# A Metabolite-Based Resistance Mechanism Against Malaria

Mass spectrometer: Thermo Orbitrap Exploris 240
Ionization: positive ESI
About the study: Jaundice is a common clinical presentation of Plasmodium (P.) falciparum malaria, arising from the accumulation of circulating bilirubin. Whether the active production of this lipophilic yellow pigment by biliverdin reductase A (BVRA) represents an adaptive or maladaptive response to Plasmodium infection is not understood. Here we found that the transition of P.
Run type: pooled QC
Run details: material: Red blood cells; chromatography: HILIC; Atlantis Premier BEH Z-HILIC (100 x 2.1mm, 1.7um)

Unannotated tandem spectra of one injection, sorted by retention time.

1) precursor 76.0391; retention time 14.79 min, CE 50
|质荷比|相对强度 [%]|
|:-:|:-:|
|71.4650|53|
|76.0395|100|

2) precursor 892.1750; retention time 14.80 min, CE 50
|质荷比|相对强度 [%]|
|:-:|:-:|
|452.0746|69|
|637.3228|75|
|760.1711|73|
|767.4434|100|

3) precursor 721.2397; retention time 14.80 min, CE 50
|质荷比|相对强度 [%]|
|:-:|:-:|
|433.9908|100|
|591.5505|95|

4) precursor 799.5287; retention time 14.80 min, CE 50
|质荷比|相对强度 [%]|
|:-:|:-:|
|412.5402|97|
|430.3481|100|

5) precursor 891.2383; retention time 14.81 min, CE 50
|质荷比|相对强度 [%]|
|:-:|:-:|
|400.1618|29|
|467.1873|42|
|524.2476|34|
|553.3106|36|
|554.2852|34|
|555.2973|23|
|654.3599|93|
|655.3585|47|
|656.3685|37|
|749.4464|28|
|750.4368|26|
|767.4352|100|
|768.4532|51|
|772.4258|40|
|820.4836|34|
|851.4854|35|
|862.9454|22|
|866.5135|31|

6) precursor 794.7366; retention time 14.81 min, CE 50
|质荷比|相对强度 [%]|
|:-:|:-:|
|110.0714|98|
|338.9979|85|
|390.7658|90|
|624.0874|100|

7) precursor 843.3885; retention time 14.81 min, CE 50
|质荷比|相对强度 [%]|
|:-:|:-:|
|888.9481|73|
|987.5161|69|
|1118.5852|100|
|1155.3015|66|
|1266.9462|68|

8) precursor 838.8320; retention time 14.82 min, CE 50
|质荷比|相对强度 [%]|
|:-:|:-:|
|110.0715|100|
|120.0807|66|
|129.1025|65|
|156.8734|32|
|187.1645|27|
|673.6648|31|
|777.7563|31|

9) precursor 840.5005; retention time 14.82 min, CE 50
|质荷比|相对强度 [%]|
|:-:|:-:|
|497.1988|50|
|654.3571|100|
|655.3695|61|
|820.4667|50|
|838.7631|51|

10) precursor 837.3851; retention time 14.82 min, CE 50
|质荷比|相对强度 [%]|
|:-:|:-:|
|110.0716|100|
|117.9045|59|
|125.8582|58|
|512.5605|56|
|579.3987|59|

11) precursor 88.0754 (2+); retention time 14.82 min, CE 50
|质荷比|相对强度 [%]|
|:-:|:-:|
|43.0179|29|
|70.0652|42|
|76.2844|10|
|88.0757|100|

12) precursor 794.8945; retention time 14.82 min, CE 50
|质荷比|相对强度 [%]|
|:-:|:-:|
|159.1603|75|
|217.2259|100|
|379.8924|86|
|512.2924|81|
|625.1212|76|

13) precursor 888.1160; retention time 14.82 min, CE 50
|质荷比|相对强度 [%]|
|:-:|:-:|
|110.0714|100|
|185.9170|36|
|195.8190|43|
|285.9411|38|
|435.9398|40|
|567.9680|42|

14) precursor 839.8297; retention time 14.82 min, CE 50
|质荷比|相对强度 [%]|
|:-:|:-:|
|91.2901|20|
|110.0715|100|
|124.3268|21|
|129.1022|55|
|228.4174|39|

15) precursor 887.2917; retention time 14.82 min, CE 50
|质荷比|相对强度 [%]|
|:-:|:-:|
|110.0712|100|
|175.9065|44|
|534.4482|42|
|546.8774|46|

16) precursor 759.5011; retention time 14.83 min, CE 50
|质荷比|相对强度 [%]|
|:-:|:-:|
|412.3991|100|
|467.6122|87|

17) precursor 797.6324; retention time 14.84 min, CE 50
|质荷比|相对强度 [%]|
|:-:|:-:|
|400.1643|29|
|467.1874|47|
|553.3071|69|
|607.3275|32|
|636.8447|55|
|637.3358|47|
|654.3561|93|
|655.3620|49|
|749.4207|50|
|767.4507|100|
|768.4307|45|

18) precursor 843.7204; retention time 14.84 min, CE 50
|质荷比|相对强度 [%]|
|:-:|:-:|
|479.3909|97|
|767.4411|100|

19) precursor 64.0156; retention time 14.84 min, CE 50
|质荷比|相对强度 [%]|
|:-:|:-:|
|40.0522|84|
|41.1825|98|
|41.2945|91|
|42.1391|92|
|42.7656|81|
|43.9867|80|
|49.2636|87|
|51.2564|81|
|51.8184|88|
|52.0714|80|
|52.4867|86|
|52.9059|84|
|53.1933|91|
|53.8752|100|
|54.4611|90|
|55.6911|93|
|58.5371|84|
|61.6208|87|

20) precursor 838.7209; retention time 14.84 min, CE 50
|质荷比|相对强度 [%]|
|:-:|:-:|
|110.0714|100|
|120.0806|53|
|129.1026|52|
|262.8563|25|
|384.7198|28|
|521.1296|28|
|710.6429|29|

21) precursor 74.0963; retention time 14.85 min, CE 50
|质荷比|相对强度 [%]|
|:-:|:-:|
|46.0651|11|
|74.0964|100|

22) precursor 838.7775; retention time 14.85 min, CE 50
|质荷比|相对强度 [%]|
|:-:|:-:|
|110.0714|100|
|120.0808|57|
|129.1025|32|
|166.9835|27|

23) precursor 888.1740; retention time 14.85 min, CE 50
|质荷比|相对强度 [%]|
|:-:|:-:|
|94.8575|33|
|110.0715|100|
|120.0810|35|
|129.1023|36|
|212.9663|39|
|619.7190|41|
|644.5510|33|
|805.0051|34|

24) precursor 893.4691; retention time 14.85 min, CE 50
|质荷比|相对强度 [%]|
|:-:|:-:|
|582.2845|85|
|616.7083|65|
|767.4377|77|
|885.8166|100|

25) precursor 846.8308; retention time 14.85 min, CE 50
|质荷比|相对强度 [%]|
|:-:|:-:|
|445.9891|100|

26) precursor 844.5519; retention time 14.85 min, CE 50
|质荷比|相对强度 [%]|
|:-:|:-:|
|844.1768|90|
|844.6314|100|

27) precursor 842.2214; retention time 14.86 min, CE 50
|质荷比|相对强度 [%]|
|:-:|:-:|
|685.3740|100|

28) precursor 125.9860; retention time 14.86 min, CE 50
|质荷比|相对强度 [%]|
|:-:|:-:|
|46.7997|46|
|52.3169|54|
|84.9599|100|
|85.8037|41|
|108.0444|77|

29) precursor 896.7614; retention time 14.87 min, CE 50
|质荷比|相对强度 [%]|
|:-:|:-:|
|767.4398|100|

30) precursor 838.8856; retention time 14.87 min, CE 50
|质荷比|相对强度 [%]|
|:-:|:-:|
|110.0715|100|
|120.0809|88|
|129.1023|93|
|133.0965|47|
|317.2516|43|
|455.3545|42|
|487.8876|46|
|788.6481|49|

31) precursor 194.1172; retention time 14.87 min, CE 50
|质荷比|相对强度 [%]|
|:-:|:-:|
|58.0652|36|
|59.9726|14|
|107.0493|27|
|135.0439|100|
|194.1183|78|

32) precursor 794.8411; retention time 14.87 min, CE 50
|质荷比|相对强度 [%]|
|:-:|:-:|
|143.2344|89|
|150.2581|100|
|239.4848|95|

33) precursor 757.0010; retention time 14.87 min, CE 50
|质荷比|相对强度 [%]|
|:-:|:-:|
|467.1864|58|
|637.3326|67|
|654.3585|100|
|655.3609|75|

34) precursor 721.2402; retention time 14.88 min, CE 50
|质荷比|相对强度 [%]|
|:-:|:-:|
|529.0503|100|
|554.0741|75|
|654.3660|99|

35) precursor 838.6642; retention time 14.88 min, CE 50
|质荷比|相对强度 [%]|
|:-:|:-:|
|110.0712|100|
|203.0835|52|
|228.4325|53|
|504.9555|59|

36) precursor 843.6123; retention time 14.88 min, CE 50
|质荷比|相对强度 [%]|
|:-:|:-:|
|497.2278|63|
|654.3555|100|
|781.4418|64|

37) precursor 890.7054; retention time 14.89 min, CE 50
|质荷比|相对强度 [%]|
|:-:|:-:|
|467.1851|28|
|538.2255|23|
|546.2607|22|
|553.3092|31|
|637.3345|27|
|654.3563|100|
|655.3600|26|
|726.3860|24|
|749.4447|27|
|767.4427|96|
|768.4467|42|
|772.4238|21|
|772.9260|24|
|808.4481|22|
|820.4792|28|
|849.4781|21|
|862.9585|26|
|866.5069|44|

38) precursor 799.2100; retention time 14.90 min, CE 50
|质荷比|相对强度 [%]|
|:-:|:-:|
|1054.6475|100|
|1263.3268|59|

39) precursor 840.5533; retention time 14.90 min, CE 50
|质荷比|相对强度 [%]|
|:-:|:-:|
|533.2889|44|
|546.2682|39|
|553.3079|62|
|654.3583|100|
|657.4100|39|
|767.4434|67|

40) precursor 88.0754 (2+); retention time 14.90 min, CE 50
|质荷比|相对强度 [%]|
|:-:|:-:|
|43.0178|23|
|43.4040|10|
|70.0651|57|
|71.0496|12|
|77.6053|11|
|79.8143|10|
|88.0756|100|
|132.7195|9|

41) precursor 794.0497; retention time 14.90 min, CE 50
|质荷比|相对强度 [%]|
|:-:|:-:|
|84.0807|74|
|102.1208|59|
|110.0710|100|
|198.8544|59|
|538.9728|76|
|610.9501|70|

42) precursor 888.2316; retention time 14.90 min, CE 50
|质荷比|相对强度 [%]|
|:-:|:-:|
|110.0714|100|
|129.1021|56|
|374.4018|40|
|422.7457|43|
|435.7646|38|
|727.0310|40|
|849.4272|44|

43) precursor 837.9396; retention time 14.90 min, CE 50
|质荷比|相对强度 [%]|
|:-:|:-:|
|110.0712|100|
|129.1025|73|
|236.1995|64|
|425.5029|66|
|609.0448|72|

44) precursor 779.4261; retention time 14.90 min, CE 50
|质荷比|相对强度 [%]|
|:-:|:-:|
|590.9427|100|
|725.0811|93|

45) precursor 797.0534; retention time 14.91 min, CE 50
|质荷比|相对强度 [%]|
|:-:|:-:|
|466.2765|24|
|467.1882|41|
|476.2541|27|
|524.2460|31|
|538.2258|46|
|553.3046|48|
|622.3310|26|
|637.3395|27|
|654.3549|100|
|655.3598|26|
|656.3634|29|
|713.3832|23|
|763.9149|24|
|767.4449|85|
|768.4492|24|
|772.9227|37|
|773.4294|26|
|773.6804|25|

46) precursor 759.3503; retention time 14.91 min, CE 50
|质荷比|相对强度 [%]|
|:-:|:-:|
|654.3652|100|

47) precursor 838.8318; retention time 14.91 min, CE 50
|质荷比|相对强度 [%]|
|:-:|:-:|
|95.0074|44|
|110.0713|100|
|122.1283|32|
|420.7851|36|
|554.9663|32|
|762.3169|34|
|796.6567|39|

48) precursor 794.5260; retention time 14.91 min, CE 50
|质荷比|相对强度 [%]|
|:-:|:-:|
|608.3433|100|

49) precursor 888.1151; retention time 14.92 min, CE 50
|质荷比|相对强度 [%]|
|:-:|:-:|
|98.9215|29|
|101.0714|30|
|110.0715|100|
|120.0806|47|
|129.1023|54|
|193.7954|29|
|241.1660|28|
|267.8722|27|
|390.6980|28|
|477.3748|30|

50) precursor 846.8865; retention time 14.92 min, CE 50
|质荷比|相对强度 [%]|
|:-:|:-:|
|753.4474|100|

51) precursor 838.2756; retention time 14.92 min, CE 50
|质荷比|相对强度 [%]|
|:-:|:-:|
|110.0714|100|
|169.2202|44|
|713.1202|43|
|732.7338|56|

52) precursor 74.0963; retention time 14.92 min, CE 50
|质荷比|相对强度 [%]|
|:-:|:-:|
|46.0651|10|
|74.0964|100|

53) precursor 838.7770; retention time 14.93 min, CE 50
|质荷比|相对强度 [%]|
|:-:|:-:|
|949.3515|83|
|2491.8147|100|

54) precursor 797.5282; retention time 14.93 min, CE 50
|质荷比|相对强度 [%]|
|:-:|:-:|
|462.2442|25|
|467.1909|44|
|479.2841|26|
|537.2704|25|
|538.2189|23|
|553.3132|46|
|554.2894|42|
|654.3616|95|
|655.3668|32|
|767.4465|100|
|768.4474|58|
|794.4384|30|

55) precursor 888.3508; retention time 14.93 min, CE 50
|质荷比|相对强度 [%]|
|:-:|:-:|
|107.9582|26|
|110.0714|100|
|129.1031|31|
|381.9928|29|
|432.0733|26|

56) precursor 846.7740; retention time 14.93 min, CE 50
|质荷比|相对强度 [%]|
|:-:|:-:|
|844.7664|100|

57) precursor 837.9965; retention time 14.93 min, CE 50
|质荷比|相对强度 [%]|
|:-:|:-:|
|110.0715|100|
|116.1420|50|
|207.8927|51|
|262.2011|53|
|831.9587|50|

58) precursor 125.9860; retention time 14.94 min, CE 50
|质荷比|相对强度 [%]|
|:-:|:-:|
|42.8254|39|
|68.7687|34|
|84.9597|46|
|92.2640|31|
|108.0445|100|

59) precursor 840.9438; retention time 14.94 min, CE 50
|质荷比|相对强度 [%]|
|:-:|:-:|
|412.2182|27|
|417.2159|29|
|425.2157|28|
|467.1889|37|
|484.2870|28|
|524.2480|36|
|528.2473|46|
|553.3109|64|
|637.3152|27|
|654.3539|100|
|655.3670|33|
|726.3978|32|
|749.4407|40|
|767.4442|94|
|768.4509|39|
|772.4229|46|
|772.9271|45|
|820.4795|41|

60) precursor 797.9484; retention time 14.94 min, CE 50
|质荷比|相对强度 [%]|
|:-:|:-:|
|413.2158|87|
|521.3167|100|
